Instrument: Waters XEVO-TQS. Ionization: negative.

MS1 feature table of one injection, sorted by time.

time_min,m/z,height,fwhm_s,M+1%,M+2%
6.12,118.888,5.5e6,37,-,-
6.12,119.080,5.5e6,16,-,-
6.12,337.372,5.4e6,18,-,-
6.12,224.677,4.4e6,18,-,-
6.15,135.603,2.1e7,49,-,-
6.15,136.371,1.5e7,59,-,-
6.15,136.435,9.4e6,53,-,-
6.15,135.410,9.0e6,24,-,-
6.15,427.138,6.0e6,27,-,-
6.15,427.074,5.9e6,10,-,-
6.15,62.339,5.4e6,63,-,-
6.15,170.375,5.3e6,45,-,-
6.15,218.594,3.9e6,18,-,-
6.15,226.726,3.5e6,24,-,-
6.19,169.607,1.2e7,84,-,-
6.19,169.735,1.0e7,41,-,-
6.19,170.311,6.7e6,45,-,-
6.19,426.818,6.2e6,12,-,-
6.19,178.444,6.2e6,29,-,-
6.19,168.134,5.5e6,47,-,-
6.19,427.266,5.1e6,12,-,-
6.22,323.222,1.4e7,18,-,-
6.22,323.414,1.3e7,18,-,-
6.22,322.774,1.2e7,31,-,-
6.22,169.863,1.1e7,43,-,-
6.22,169.799,1.1e7,57,-,-
6.22,169.671,9.7e6,73,-,-
6.22,212.383,8.5e6,71,-,-
6.22,550.896,8.1e6,18,-,-
6.22,180.877,6.9e6,18,-,-
6.22,550.960,6.5e6,16,-,-
6.22,551.088,6.1e6,16,-,-
6.22,213.599,5.1e6,45,-,-
6.22,322.582,4.4e6,12,-,-
6.22,224.741,4.3e6,18,-,-
6.25,323.478,1.2e7,14,-,-
6.25,163.331,1.1e7,49,-,-
6.25,170.055,1.1e7,43,-,-
6.25,219.042,6.6e6,39,-,-
6.25,181.005,6.5e6,18,-,-
6.25,179.276,6.2e6,14,-,-
6.25,224.997,5.2e6,35,-,-
6.25,224.869,5.0e6,14,-,-
6.25,180.621,4.7e6,12,-,-
6.29,323.094,1.8e7,16,-,-
6.29,322.902,1.7e7,18,-,-
6.29,323.286,1.5e7,16,-,-
6.29,323.158,1.5e7,18,-,-
6.29,323.030,1.4e7,20,-,-
6.29,323.350,1.4e7,22,-,-
6.29,322.838,1.4e7,18,-,-
6.29,322.966,1.2e7,20,-,-
6.29,322.710,1.2e7,22,-,-
6.29,322.646,9.3e6,29,-,-
6.29,323.670,7.0e6,12,-,-
6.32,441.608,2.1e7,10,-,-
6.32,147.001,1.3e7,53,-,-
6.32,147.130,1.3e7,51,-,-
6.32,169.991,1.1e7,80,-,-
6.32,169.927,1.1e7,45,-,-
6.32,412.860,8.6e6,12,-,-
6.32,163.395,8.1e6,43,-,-
6.32,179.212,7.8e6,31,-,-
6.32,168.198,7.6e6,45,-,-
6.32,218.722,5.1e6,84,-,-
6.36,440.583,2.1e7,8,-,-
6.36,313.745,1.9e7,8,-,-
6.36,146.937,1.6e7,33,-,-
6.36,146.617,1.5e7,35,-,-
6.36,313.938,1.4e7,10,-,-
6.36,313.809,1.4e7,12,-,-
6.36,413.117,1.1e7,16,-,-
6.36,314.002,1.0e7,8,-,-
6.36,157.760,8.2e6,22,-,-
6.36,276.864,6.8e6,20,-,-
6.36,334.043,5.9e6,10,-,-
6.36,158.208,5.9e6,18,-,-
6.36,276.544,5.6e6,16,-,-
6.39,304.973,1.5e7,16,-,-
6.39,147.194,1.4e7,33,-,-
6.39,155.647,1.3e7,43,-,-
6.39,305.165,1.2e7,24,-,-
6.39,231.145,9.7e6,24,-,-
6.39,157.824,9.4e6,16,-,-
6.39,174.345,8.9e6,22,-,-
6.39,304.397,7.9e6,8,-,-
6.39,181.069,7.0e6,35,-,-
6.39,276.992,6.5e6,16,-,-
6.39,157.440,6.5e6,18,-,-
6.42,132.721,1.9e7,31,-,-
6.42,234.666,1.6e7,27,-,-
6.42,304.909,1.5e7,16,-,-
6.42,304.845,1.3e7,20,-,-
6.42,304.653,1.3e7,16,-,-
6.42,305.294,1.3e7,18,-,-
6.42,304.589,1.2e7,27,-,-
6.42,305.229,1.2e7,20,-,-
6.42,178.956,1.2e7,49,-,-
6.42,304.525,1.1e7,20,-,-
6.42,179.148,1.1e7,43,-,-
6.42,314.642,1.0e7,18,-,-
6.42,136.627,9.9e6,22,-,-
6.42,155.839,9.7e6,18,-,-
6.42,234.282,9.4e6,41,-,-
6.42,175.498,9.3e6,29,-,-
6.42,136.947,9.1e6,45,-,-
6.42,236.844,8.8e6,14,-,-
6.42,158.144,8.8e6,43,-,-
6.42,156.159,8.7e6,22,-,-
6.42,132.337,8.5e6,24,-,-
6.42,137.204,6.9e6,27,-,-
6.42,276.800,6.6e6,14,-,-
6.42,276.672,5.8e6,18,-,-
6.42,181.197,5.7e6,27,-,-
6.42,180.813,5.1e6,24,-,-
6.46,132.529,2.1e7,12,-,-
6.46,132.593,2.1e7,24,-,-
6.46,133.169,2.0e7,20,-,-
6.46,135.154,2.0e7,27,-,-
6.46,132.465,2.0e7,12,-,-
6.46,234.602,2.0e7,27,-,-
6.46,232.361,1.9e7,24,-,-
6.46,175.434,1.9e7,27,-,-
6.46,234.859,1.8e7,27,-,-
6.46,234.538,1.8e7,22,-,-
6.46,134.450,1.8e7,24,-,-
6.46,234.795,1.7e7,22,-,-
6.46,135.218,1.7e7,29,-,-
6.46,234.410,1.7e7,22,-,-
6.46,235.051,1.6e7,27,-,-
6.46,234.923,1.6e7,24,-,-
6.46,147.065,1.5e7,35,-,-
6.46,146.745,1.5e7,39,-,-
6.46,234.731,1.5e7,24,-,-
6.46,234.987,1.5e7,24,-,-
6.46,132.401,1.5e7,41,-,-
6.46,304.781,1.5e7,24,-,-
6.46,146.809,1.4e7,39,-,-
6.46,146.873,1.4e7,49,-,-
6.46,146.681,1.4e7,39,-,-
6.46,230.632,1.3e7,29,-,-
6.46,231.017,1.3e7,37,-,-
6.46,304.717,1.3e7,20,-,-
6.46,235.179,1.3e7,22,-,-
6.46,147.258,1.2e7,20,-,-
6.46,146.553,1.2e7,51,-,-
6.46,230.824,1.2e7,24,-,-
6.46,305.037,1.2e7,22,-,-
6.46,305.101,1.2e7,29,-,-
6.46,136.691,1.2e7,14,-,-
6.46,136.755,1.1e7,47,-,-
6.46,230.504,1.1e7,41,-,-
6.46,136.499,1.1e7,18,-,-
6.46,230.440,1.1e7,20,-,-
6.46,135.282,1.1e7,45,-,-
6.46,136.883,1.1e7,39,-,-
6.46,137.075,1.0e7,12,-,-
6.46,137.011,1.0e7,39,-,-
6.46,230.376,1.0e7,27,-,-
6.46,146.489,9.8e6,33,-,-
6.46,305.358,8.8e6,10,-,-
6.46,133.297,8.7e6,20,-,-
6.46,136.563,8.7e6,47,-,-
6.46,147.322,8.6e6,16,-,-
6.46,314.898,8.3e6,12,-,-
6.46,235.243,8.3e6,14,-,-
6.46,137.139,8.1e6,18,-,-
6.46,236.523,6.5e6,12,-,-
6.46,236.459,6.3e6,16,-,-
6.46,180.685,6.3e6,31,-,-
6.46,236.395,5.7e6,12,-,-
6.49,174.409,2.0e7,33,-,-
6.49,233.130,2.0e7,22,-,-
6.49,232.425,1.8e7,24,-,-
6.49,260.664,1.8e7,22,-,-
6.49,230.760,1.7e7,24,-,-
6.49,232.297,1.6e7,27,-,-
6.49,235.115,1.6e7,39,-,-
6.49,233.194,1.5e7,20,-,-
6.49,134.386,1.5e7,18,-,-
6.49,230.888,1.5e7,24,-,-
6.49,234.346,1.4e7,27,-,-
6.49,230.568,1.3e7,29,-,-
6.49,231.081,1.3e7,24,-,-
6.49,230.696,1.3e7,22,-,-
6.49,133.233,1.3e7,39,-,-
6.49,236.651,1.0e7,16,-,-
6.49,236.587,8.7e6,18,-,-
6.49,255.861,8.7e6,31,-,-
6.49,236.908,8.6e6,18,-,-
6.49,260.344,7.9e6,8,-,-
6.49,233.258,7.7e6,18,-,-
6.49,236.716,6.8e6,22,-,-
6.49,257.782,6.4e6,16,-,-
6.49,277.120,5.9e6,24,-,-
6.53,337.436,1.1e7,20,-,-
6.53,336.732,1.1e7,18,-,-
6.53,337.180,1.1e7,14,-,-
6.53,337.372,1.1e7,14,-,-
6.53,337.308,1.0e7,14,-,-
6.53,337.244,1.0e7,14,-,-
6.53,337.564,9.9e6,16,-,-
6.53,336.860,9.7e6,29,-,-
6.53,336.924,9.4e6,24,-,-
6.56,454.605,2.1e7,12,-,-
6.56,455.757,1.6e7,12,-,-
6.56,455.821,1.3e7,8,-,-
6.56,455.885,1.1e7,8,-,-
6.56,410.555,1.0e7,20,-,-
6.56,337.500,9.9e6,14,-,-
6.56,255.541,9.8e6,43,-,-
6.56,337.628,8.6e6,14,-,-
6.56,410.427,8.6e6,8,-,-
6.56,427.330,8.3e6,10,-,-
6.56,410.363,7.8e6,8,-,-
6.56,426.626,6.8e6,16,-,-
6.56,253.812,6.3e6,16,-,-
6.59,411.004,7.5e6,20,-,-
6.59,159.489,6.7e6,20,-,-
6.59,218.850,6.5e6,14,-,-
6.63,170.119,1.1e7,73,-,-
6.63,168.262,1.0e7,86,-,-
6.63,170.183,9.7e6,20,-,-
6.63,427.010,9.7e6,20,-,-
6.63,255.413,9.3e6,43,-,-
6.63,255.733,8.6e6,45,-,-
6.63,170.247,8.5e6,12,-,-
6.63,255.477,8.1e6,49,-,-
6.63,255.349,7.9e6,29,-,-
6.66,162.499,1.1e7,98,-,-
6.70,156.031,1.3e7,14,-,-
6.70,155.583,1.3e7,43,-,-
6.70,178.892,1.3e7,49,-,-
6.70,178.828,1.2e7,47,-,-
6.70,155.518,1.0e7,47,-,-
6.70,157.568,1.0e7,39,-,-
6.70,157.888,9.9e6,47,-,-
6.70,158.080,9.4e6,41,-,-
6.70,179.084,8.8e6,51,-,-
6.70,157.952,8.6e6,14,-,-
6.73,155.903,1.6e7,43,-,-
6.73,155.775,1.6e7,14,-,-
6.73,155.839,1.4e7,14,-,-
6.73,178.636,1.2e7,49,-,-
6.73,178.764,1.1e7,49,-,-
6.73,178.700,1.1e7,49,-,-
6.73,155.454,1.0e7,14,-,-
6.73,157.760,1.0e7,14,-,-
6.73,156.159,1.0e7,14,-,-
6.73,158.016,8.9e6,43,-,-
6.73,178.444,8.6e6,16,-,-
6.73,180.877,8.1e6,12,-,-
6.73,155.390,8.0e6,43,-,-
6.73,179.212,8.0e6,14,-,-
6.73,156.223,7.3e6,39,-,-
6.73,157.440,7.1e6,14,-,-
6.80,469.074,1.5e7,12,-,-
6.80,469.010,1.2e7,8,-,-
6.80,333.402,9.6e6,75,-,-
6.83,234.474,1.5e7,43,-,-
6.83,310.288,1.4e7,80,-,-
6.83,155.967,1.3e7,43,-,-
6.83,157.632,1.0e7,47,-,-
6.83,230.696,9.9e6,12,-,-
6.83,179.020,9.9e6,49,-,-
6.83,334.299,7.2e6,59,-,-
6.83,334.363,7.2e6,12,-,-
6.83,233.258,6.1e6,10,-,-
6.87,232.553,1.7e7,14,-,-
6.87,156.095,1.1e7,43,-,-
6.87,159.873,1.1e7,33,-,-
6.87,155.711,1.0e7,47,-,-
6.87,255.797,9.1e6,37,-,-
6.90,314.642,1.6e7,77,-,-
6.90,314.578,1.3e7,80,-,-
6.90,408.507,1.3e7,71,-,-
6.90,411.196,1.2e7,67,-,-
6.90,334.171,1.1e7,39,-,-
6.90,159.745,9.4e6,20,-,-
6.90,159.937,9.1e6,27,-,-
6.90,315.282,9.0e6,29,-,-
6.90,313.553,8.6e6,12,-,-
6.93,262.393,1.6e7,73,-,-
6.93,315.154,1.0e7,73,-,-
6.93,360.807,9.9e6,12,-,-
6.93,160.129,9.7e6,14,-,-
6.93,412.732,9.6e6,8,-,-
6.93,412.796,9.0e6,8,-,-
6.93,360.486,8.6e6,12,-,-
6.93,159.553,8.0e6,10,-,-
6.97,160.001,7.5e6,16,-,-
7.00,391.155,1.6e7,45,-,-
7.00,538.411,1.2e7,35,-,-
7.00,490.074,1.1e7,39,-,-
7.00,276.672,8.1e6,18,-,-
7.00,588.604,7.9e6,12,-,-
7.04,489.690,1.9e7,43,-,-
7.04,390.707,1.8e7,45,-,-
7.04,389.427,1.7e7,45,-,-
7.04,287.557,1.4e7,39,-,-
7.04,490.010,1.3e7,47,-,-
7.04,440.199,1.3e7,39,-,-
7.04,489.946,1.1e7,41,-,-
7.04,490.138,1.1e7,43,-,-
7.04,536.811,9.6e6,16,-,-
7.04,276.800,8.6e6,12,-,-
7.04,276.864,8.6e6,16,-,-
7.07,390.963,1.8e7,43,-,-
7.07,390.515,1.6e7,43,-,-
7.07,388.338,1.6e7,41,-,-
7.07,391.220,1.4e7,45,-,-
7.07,288.261,1.3e7,41,-,-
7.07,489.754,1.2e7,39,-,-
7.07,439.879,1.1e7,39,-,-
7.07,315.218,9.8e6,31,-,-
7.07,391.412,9.6e6,33,-,-
7.07,289.862,8.6e6,14,-,-
7.07,289.542,7.6e6,12,-,-
7.07,276.992,7.3e6,12,-,-
7.07,277.120,7.0e6,16,-,-
7.10,287.877,1.6e7,39,-,-
7.10,287.813,1.6e7,43,-,-
7.10,490.202,1.4e7,47,-,-
7.10,337.308,1.3e7,35,-,-
7.10,288.325,1.0e7,29,-,-
7.10,289.798,8.9e6,22,-,-
7.10,289.926,8.1e6,16,-,-
7.10,390.323,7.9e6,14,-,-
7.14,337.372,2.1e7,39,-,-
7.14,260.408,1.9e7,80,-,-
7.14,287.685,1.7e7,39,-,-
7.14,287.621,1.6e7,37,-,-
7.14,441.544,1.4e7,47,-,-
7.14,288.133,1.4e7,37,-,-
7.14,288.069,1.4e7,41,-,-
7.14,287.493,1.3e7,41,-,-
7.14,287.429,1.1e7,33,-,-
7.14,160.065,8.8e6,33,-,-
7.17,288.005,1.8e7,41,-,-
7.17,338.397,1.7e7,47,-,-
7.17,287.941,1.7e7,39,-,-
7.17,287.749,1.6e7,39,-,-
7.17,391.284,1.3e7,43,-,-
7.17,338.461,1.2e7,45,-,-
7.17,439.815,1.2e7,41,-,-
7.17,360.743,1.1e7,39,-,-
7.17,412.412,9.3e6,31,-,-
7.17,435.589,8.9e6,18,-,-
7.17,588.412,8.7e6,31,-,-
7.17,588.668,8.2e6,16,-,-
7.17,159.809,8.0e6,10,-,-
7.17,232.938,8.0e6,12,-,-
7.17,289.990,7.9e6,20,-,-
7.21,390.387,1.5e7,37,-,-
7.21,391.348,1.1e7,39,-,-
7.21,276.928,1.0e7,31,-,-
7.21,276.736,9.6e6,22,-,-
7.21,433.925,8.5e6,43,-,-
7.21,536.747,8.0e6,35,-,-
7.21,257.654,7.2e6,14,-,-
7.24,440.071,1.2e7,35,-,-
7.24,441.672,8.9e6,18,-,-
7.24,361.127,8.2e6,10,-,-
7.24,276.608,7.8e6,18,-,-
7.24,290.054,7.3e6,22,-,-
7.24,431.748,7.0e6,18,-,-
7.27,390.835,1.8e7,47,-,-
7.27,391.027,1.7e7,47,-,-
7.27,261.368,1.7e7,80,-,-
7.27,390.643,1.7e7,45,-,-
7.27,390.899,1.7e7,45,-,-
7.27,390.451,1.6e7,39,-,-
7.27,412.924,1.2e7,51,-,-
7.27,360.871,1.1e7,61,-,-
7.27,314.386,1.1e7,43,-,-
7.27,360.550,1.0e7,39,-,-
7.27,538.347,9.4e6,33,-,-
7.27,435.269,9.3e6,20,-,-
7.27,435.333,9.2e6,35,-,-
7.27,433.797,9.1e6,41,-,-
7.27,435.397,8.4e6,39,-,-
7.27,389.555,8.2e6,14,-,-
7.31,391.091,1.9e7,43,-,-
7.31,390.771,1.6e7,47,-,-
7.31,390.579,1.4e7,45,-,-
7.31,389.491,1.2e7,39,-,-
7.31,538.796,1.2e7,41,-,-
7.31,440.135,1.1e7,37,-,-
7.31,314.450,1.1e7,80,-,-
7.31,433.413,9.8e6,18,-,-
7.31,433.349,9.7e6,16,-,-
7.31,360.486,9.6e6,43,-,-
7.31,433.541,9.4e6,51,-,-
7.31,588.604,9.3e6,20,-,-
7.34,263.225,2.1e7,84,-,-
7.34,263.097,2.0e7,92,-,-
7.34,440.263,1.9e7,45,-,-
7.34,538.668,1.2e7,39,-,-
7.34,260.344,1.2e7,73,-,-
7.34,412.348,1.1e7,16,-,-
